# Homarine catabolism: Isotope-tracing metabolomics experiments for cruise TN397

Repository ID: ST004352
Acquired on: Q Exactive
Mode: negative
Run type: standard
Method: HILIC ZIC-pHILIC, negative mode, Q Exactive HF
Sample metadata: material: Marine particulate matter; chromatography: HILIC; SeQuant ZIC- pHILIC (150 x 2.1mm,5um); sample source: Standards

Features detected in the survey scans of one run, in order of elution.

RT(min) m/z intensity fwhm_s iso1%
9.66 93.0002 5.6e4 28 -
9.67 133.0510 4.3e5 5 -
9.67 190.0617 4.3e5 3 -
9.67 122.0350 3.9e5 5 -
9.67 159.0668 3.2e5 5 -
9.67 90.0087 2.8e5 5 -
9.67 134.0714 1.7e5 5 -
9.67 198.0781 1.4e5 6 -
9.67 202.0731 1.3e5 15 -
9.67 172.0622 1.3e5 5 -
9.67 161.0457 1.1e5 8 -
9.67 146.0351 1.1e5 18 -
9.67 218.0490 1.0e5 5 -
9.67 94.0399 9.8e4 5 -
9.67 133.0398 9.6e4 18 -
9.67 139.0504 9.0e4 16 -
9.67 185.0826 8.1e4 11 -
9.67 119.0605 8.0e4 10 -
9.67 112.0395 5.9e4 7 -
9.67 138.0300 5.6e4 10 -
9.67 110.0236 5.5e4 20 -
9.69 136.0507 4.8e5 8 -
9.69 134.0350 4.4e5 5 -
9.69 148.0508 4.2e5 5 -
9.69 118.0400 4.0e5 5 -
9.69 66.0085 3.9e5 5 -
9.69 163.0618 3.8e5 7 -
9.69 107.0433 3.5e5 27 -
9.69 150.0665 3.1e5 5 -
9.69 171.0669 3.0e5 5 -
9.69 147.0668 2.8e5 6 -
9.69 108.0192 2.5e5 5 -
9.69 135.0667 2.4e5 4 -
9.69 175.0619 2.2e5 5 -
9.69 177.0776 2.1e5 5 -
9.69 108.0556 2.1e5 5 -
9.69 186.0779 1.9e5 8 -
9.69 173.0826 1.9e5 5 -
9.69 138.0664 1.8e5 5 -
9.69 137.0348 1.6e5 5 -
9.69 149.0460 1.5e5 5 -
9.69 144.0559 1.5e5 5 -
9.69 84.0192 1.5e5 7 -
9.69 67.0289 1.4e5 10 -
9.69 121.0397 1.4e5 27 -
9.69 119.0241 1.3e5 5 -
9.69 135.0554 1.1e5 5 -
9.69 160.0509 1.1e5 6 -
9.69 174.0588 1.1e5 7 -
9.69 165.0774 1.0e5 5 -
9.69 135.0302 1.0e5 6 -
9.69 96.0080 9.7e4 9 -
9.69 98.0349 9.6e4 11 -
9.69 162.0778 9.5e4 5 -
9.69 127.0503 9.5e4 9 -
9.69 104.0243 8.8e4 12 -
9.69 161.0825 8.7e4 22 -
9.69 164.0822 8.6e4 8 -
9.69 191.0933 7.8e4 9 -
9.69 72.9919 7.7e4 29 -
9.69 94.9307 7.5e4 14 -
9.69 112.0506 7.5e4 6 -
9.69 123.0190 7.1e4 36 -
9.69 140.0456 6.9e4 49 -
9.69 137.0460 6.5e4 15 -
9.69 248.7663 6.3e4 5 -
9.69 101.0345 5.9e4 59 -
9.69 191.0570 5.8e4 11 -
9.69 211.9121 5.7e4 9 -
9.69 239.1060 4.5e4 29 -
9.69 94.9965 3.6e4 23 -
9.70 210.9314 6.1e4 27 -
9.70 95.0275 6.1e4 9 -
9.70 115.0503 6.0e4 6 -
9.70 235.1212 5.3e4 14 -
9.70 125.0710 3.2e4 6 -
9.72 208.9342 1.4e5 29 -
9.72 94.9625 4.2e4 16 -
9.73 61.1149 2.3e5 15 -
9.73 232.9246 2.0e5 23 -
9.73 214.0805 1.1e5 80 -
9.73 292.8919 6.2e4 19 -
9.73 286.9119 4.4e4 16 -
9.73 79.9562 4.3e4 6 -
9.75 123.0666 5.0e4 11 -
9.76 310.9024 1.3e5 22 -
9.79 184.0623 8.1e4 13 -
9.81 146.0714 4.8e5 4 -
9.81 162.0665 2.0e5 10 -
9.81 151.0617 9.5e4 9 -
9.81 164.0458 8.2e4 15 -
9.81 100.0029 7.3e4 36 -
9.81 112.0142 7.1e4 19 -
9.81 129.0548 6.9e4 8 -
9.81 225.0891 6.4e4 9 -
9.81 174.0778 6.1e4 42 -
9.81 112.0505 6.1e4 9 -
9.81 201.0777 5.2e4 8 -
9.81 204.0885 5.2e4 6 -
9.81 115.0502 5.1e4 10 -
9.81 148.0620 4.4e4 12 -
9.81 176.0823 3.9e4 9 -
9.82 173.9569 1.8e5 30 -
9.82 155.9462 6.7e4 36 -
9.82 194.9393 6.0e4 22 -
9.84 250.0933 2.6e5 23 -
9.84 61.0359 8.9e4 5 -
9.84 256.2363 5.5e4 71 -
9.86 105.0447 4.0e5 23 -
9.86 76.9868 2.6e5 8 -
9.86 102.0266 2.0e5 61 -
9.86 76.0028 1.2e5 11 -
9.86 73.0157 6.7e4 9 -
9.86 137.0460 6.2e4 9 -
9.86 75.9934 4.5e4 12 -
9.86 154.0865 3.9e4 11 -
9.87 80.0107 6.0e4 16 -
9.87 129.0296 5.7e4 30 -
9.87 226.9261 4.2e4 5 -
9.90 174.9541 1.4e5 25 -
9.90 471.9430 5.7e4 18 -
9.90 156.9433 5.2e4 19 -
9.92 134.9596 7.2e4 28 -
9.92 150.0300 4.3e4 6 -
9.95 61.9981 1.6e5 156 -
9.95 117.0910 8.2e4 116 -
9.95 157.0114 5.8e4 33 -
9.97 158.0463 7.1e4 7 -
9.97 183.0670 6.0e4 12 -
9.97 213.0878 5.2e4 7 -
9.98 89.0232 3.0e5 34 -
9.98 95.9750 1.5e5 144 -
10.00 171.1383 6.7e4 42 -
10.00 219.0702 6.6e4 10 -
10.00 392.0327 6.2e4 7 -
10.00 125.0598 6.1e4 8 -
10.00 310.1023 5.9e4 23 -
10.00 290.1254 3.6e4 10 -
10.01 190.0617 1.0e5 6 -
10.03 61.0051 8.7e4 15 -
10.04 143.0705 1.3e5 13 -
10.04 240.0489 6.3e4 17 -
10.04 112.0393 4.3e4 9 -
10.04 169.0505 4.1e4 7 -
10.06 143.5555 3.2e5 15 -
10.06 155.0647 1.3e5 19 -
10.06 61.0359 9.8e4 29 -
10.06 201.0401 6.8e4 8 -
10.06 110.0713 3.9e4 11 -
10.06 126.0300 3.7e4 6 -
10.06 203.0562 3.6e4 10 -
10.09 124.0000 3.6e4 6 -
10.10 225.0892 4.6e4 7 -
10.12 138.0664 1.6e5 9 -
10.12 138.0300 5.7e4 18 -
10.12 85.0396 5.0e4 7 -
10.12 76.9902 4.7e4 15 -
10.14 93.0447 1.1e5 35 -
10.14 61.0368 7.0e4 10 -
10.15 91.0389 5.2e4 8 -
10.15 337.9062 4.2e4 9 -
10.17 232.9246 1.7e5 8 -
10.17 328.0276 7.8e4 24 -
10.17 226.9233 5.1e4 5 -
10.18 112.0142 6.3e4 37 -
10.18 210.9314 5.4e4 11 -
10.20 310.9025 7.8e4 9 -
10.20 94.9307 5.6e4 16 -
10.20 215.0095 4.5e4 37 -
10.21 61.1149 2.4e5 11 -
10.21 78.9657 9.1e4 142 -
10.21 228.0700 5.2e4 4 -
10.21 93.0195 5.0e4 20 -
10.21 211.9120 4.8e4 6 -
10.23 115.0026 3.0e5 14 -
10.23 122.0348 2.9e5 4 -
10.23 111.0553 2.3e5 44 -
10.23 76.0028 8.3e4 5 -
10.23 165.0775 6.8e4 5 -
10.23 162.0777 5.4e4 9 -
10.23 150.0300 4.5e4 10 -
10.23 199.1701 3.9e4 7 -
10.24 146.0715 2.4e5 4 -
10.24 164.0458 6.1e4 10 -
10.24 135.0303 4.4e4 13 -
10.26 110.0236 6.6e4 26 -
10.27 222.0980 1.7e5 13 -
10.29 73.0157 6.1e4 17 -
10.29 104.0243 5.7e4 8 -
10.29 129.0296 4.4e4 37 -
10.29 119.0533 4.2e4 5 -
10.30 114.0186 1.6e5 34 -
10.30 305.0116 1.1e5 15 -
10.30 225.0890 5.0e4 9 -
10.30 142.0401 3.5e4 8 -
10.32 113.0346 2.1e5 27 -
10.32 129.0547 5.6e4 71 -
10.32 110.0712 4.8e4 5 -
10.32 83.0127 4.6e4 4 -
10.32 119.0343 3.4e4 7 -
10.32 126.0299 3.1e4 14 -
10.33 114.0298 9.4e4 13 -
10.33 97.0032 8.2e4 15 -
10.33 91.0389 4.9e4 12 -
10.35 97.0648 1.8e5 12 -
10.35 61.0038 9.4e4 30 -
10.35 116.0788 5.2e4 19 -
10.35 199.1699 4.9e4 7 -
10.35 114.0550 4.2e4 21 -
10.35 214.0769 4.0e4 9 -
10.36 185.0451 2.1e5 10 -
10.36 132.0485 5.1e4 8 -
10.38 137.0235 2.5e5 10 -
10.38 111.0441 1.3e5 11 -
10.38 141.0548 1.2e5 13 -
10.38 143.0346 4.4e4 11 -
10.38 188.0931 3.6e4 13 -
10.39 155.0342 9.5e4 11 -
10.39 99.0440 3.8e4 13 -
10.41 347.0110 1.3e5 11 -
10.41 144.1021 1.2e5 12 -
10.41 61.0268 1.1e5 13 -
10.41 216.0889 7.2e4 24 -
10.41 206.1031 6.9e4 10 -
10.41 94.9967 3.6e4 24 -
10.42 95.9838 4.5e4 8 -
10.44 84.0272 5.7e4 24 -
10.45 127.0503 1.5e5 31 -
10.45 128.0343 1.1e5 40 -
10.45 165.0775 8.3e4 6 -
10.45 162.0778 5.4e4 36 -
10.45 191.0933 5.0e4 7 -
10.45 123.0190 3.9e4 5 -
10.45 146.0545 3.3e4 13 -
10.47 135.0303 5.7e4 16 -
10.48 61.0046 1.0e5 22 -
10.50 160.0618 7.1e4 10 -
10.51 194.9394 3.5e4 7 -
10.53 104.0423 4.4e4 10 -
10.53 167.0430 3.9e4 18 -
10.54 165.0186 4.3e5 11 -
10.54 121.0285 3.0e5 14 -
10.54 122.0349 3.0e5 26 -
10.54 84.0192 1.4e5 14 -
10.54 76.0028 1.1e5 11 -
10.54 184.0622 7.5e4 39 -
10.54 94.0400 6.4e4 18 -
10.54 85.0396 5.2e4 15 -
10.54 117.0447 3.8e4 22 -
10.56 179.0569 5.7e4 18 -
10.56 150.0300 5.0e4 11 -
10.57 96.9837 1.8e5 262 -
10.57 100.0393 1.2e5 27 -
10.57 164.0459 6.4e4 20 -
10.57 113.0598 5.7e4 17 -
10.59 146.0715 1.9e5 10 -
10.59 354.0631 9.4e4 28 -
10.59 82.9598 6.3e4 143 -
10.59 337.9065 5.6e4 16 -
10.59 228.0697 4.7e4 14 -
10.59 225.0891 4.3e4 12 -
10.59 199.1700 4.1e4 21 -
10.60 161.0825 7.6e4 37 -
10.60 160.0508 7.2e4 27 -
10.60 151.0617 7.1e4 21 -
10.60 112.0393 7.0e4 33 -
10.60 164.0822 6.3e4 37 -
10.60 157.0113 5.2e4 10 -
10.60 148.0620 4.7e4 9 -
10.62 102.0267 1.6e5 148 -
10.62 375.0417 6.5e4 15 -
10.62 123.0189 4.5e4 5 -
10.64 98.0236 2.5e5 43 -
10.64 355.0554 7.5e4 37 -
10.64 239.1060 3.9e4 16 -
10.65 177.0333 4.9e4 27 -
10.67 143.0453 8.4e4 17 -
10.67 174.0666 7.1e4 21 -
10.67 95.0603 4.5e4 22 -
10.67 115.0503 4.1e4 16 -
10.67 137.0461 3.4e4 9 -
10.68 99.0553 6.1e4 18 -
10.70 176.0255 2.7e5 36 -
10.71 319.0272 1.1e5 26 -
10.71 144.9745 4.3e4 21 -
10.71 94.9625 4.3e4 8 -
10.73 76.9868 1.9e5 4 -
10.76 228.0885 5.4e4 10 -
10.76 94.9307 4.5e4 17 -
10.76 471.9426 4.5e4 6 -
10.77 61.0026 1.0e5 9 -
10.77 272.8833 3.8e4 6 -
10.79 130.0499 4.6e5 5 -
10.82 87.0188 7.7e4 37 -
10.82 210.9314 6.8e4 65 -
10.82 284.2679 4.9e4 6 -
10.82 92.0324 4.7e4 44 -
10.82 283.6374 3.1e4 5 -
10.83 147.0291 1.0e5 14 -
10.83 165.0775 6.8e4 16 -
10.85 171.1384 4.7e4 21 -
10.86 235.9534 1.3e5 10 -
10.86 99.0439 3.6e4 4 -
10.86 115.0138 3.1e4 7 -
10.88 99.0553 3.6e4 6 -
10.89 150.0300 4.2e4 8 -
10.91 66.0085 2.3e5 9 -
10.91 76.9868 2.1e5 4 -
10.91 88.0393 1.6e5 26 -
10.91 124.0072 3.4e4 14 -
10.93 208.9342 1.4e5 72 -
10.93 286.9120 4.4e4 12 -
10.93 272.8835 4.1e4 6 -
10.93 142.0402 3.4e4 9 -
10.94 185.0827 6.0e4 14 -
10.94 228.0697 4.4e4 12 -
10.96 116.9275 4.9e5 17 -
10.96 174.9615 4.7e4 5 -
10.96 93.0447 4.4e4 14 -
10.96 226.9247 4.0e4 14 -
10.97 136.0507 3.6e5 6 -
10.97 61.0269 9.0e4 18 -
10.97 104.0243 6.9e4 42 -
10.97 166.0615 6.8e4 30 -
10.97 110.0237 6.3e4 22 -
10.97 137.0460 5.1e4 10 -
10.97 116.0342 4.9e4 10 -
10.97 135.0303 4.8e4 8 -
10.97 158.0464 4.8e4 8 -
10.97 228.0887 4.3e4 8 -
10.97 239.1399 3.9e4 11 -
10.97 126.0300 3.9e4 10 -
10.97 256.2364 3.1e4 6 -
10.99 304.0165 5.9e4 14 -
10.99 311.9018 3.3e4 12 -
11.02 61.0037 1.2e5 9 -
11.04 214.0807 1.1e5 10 -
11.04 313.9313 4.0e4 17 -
11.05 117.9276 7.4e4 109 -
11.05 94.9628 3.2e4 9 -
11.07 94.9307 8.0e4 14 -
11.07 95.0276 5.7e4 11 -
11.07 114.9330 5.1e4 15 -
11.07 123.0190 4.9e4 41 -
11.07 134.9717 3.2e4 8 -
11.10 278.0007 1.2e5 18 -
11.10 157.0113 5.1e4 30 -
11.10 174.0666 3.2e4 5 -
11.11 136.0507 3.5e5 36 -
11.11 160.0508 8.3e4 50 -
11.11 135.0555 6.8e4 20 -
11.11 140.0457 6.1e4 6 -
11.11 194.9394 6.0e4 38 -
11.11 165.0776 4.5e4 6 -
11.11 199.1699 3.8e4 10 -
11.15 135.9700 7.0e4 76 -
11.16 232.9246 2.4e5 42 -
11.16 174.9542 1.8e5 48 -
11.16 234.9216 3.9e4 12 -
11.19 156.9431 6.6e4 22 -
11.19 99.0553 4.2e4 9 -
11.21 122.0349 2.3e5 6 -
11.22 173.9569 2.7e5 49 22
11.22 61.0270 9.2e4 23 -
11.22 161.0826 5.5e4 18 -
11.22 152.9703 5.5e4 19 -
11.24 194.9054 3.0e5 125 -
11.24 165.0186 1.1e5 33 -
11.24 152.0458 8.2e4 24 -
11.24 160.0621 6.5e4 33 -
11.24 112.0142 6.0e4 19 -
11.24 184.0623 5.1e4 21 -
11.24 158.0464 4.4e4 16 -
11.25 116.9275 4.9e5 24 -
11.25 310.9024 1.3e5 36 -
11.25 292.8919 7.3e4 32 -
11.25 140.0457 6.0e4 5 -
11.25 233.9243 4.0e4 16 -
11.27 122.0349 2.4e5 5 -
11.27 214.0803 8.3e4 26 -
11.27 108.0386 7.1e4 25 -
11.27 98.0348 6.9e4 69 -
11.27 94.0035 6.0e4 12 -
11.27 120.0193 6.0e4 19 -
11.27 146.0544 4.6e4 11 -
11.27 95.0603 4.3e4 6 -
11.27 115.0502 3.1e4 13 -
11.29 124.0097 3.6e4 10 -
11.30 99.0076 5.8e4 52 -
11.30 93.0003 5.4e4 36 -
11.30 118.0500 4.0e4 12 -
11.32 218.0670 5.5e4 31 -
11.33 94.9629 4.1e4 12 -
11.33 126.0300 4.0e4 6 -
11.35 211.9119 4.7e4 6 -
11.37 80.0106 5.8e4 84 -
11.37 152.9703 5.8e4 22 -
11.37 146.0352 5.3e4 4 -
11.37 140.9647 4.6e4 26 -
11.37 248.7666 4.5e4 6 -
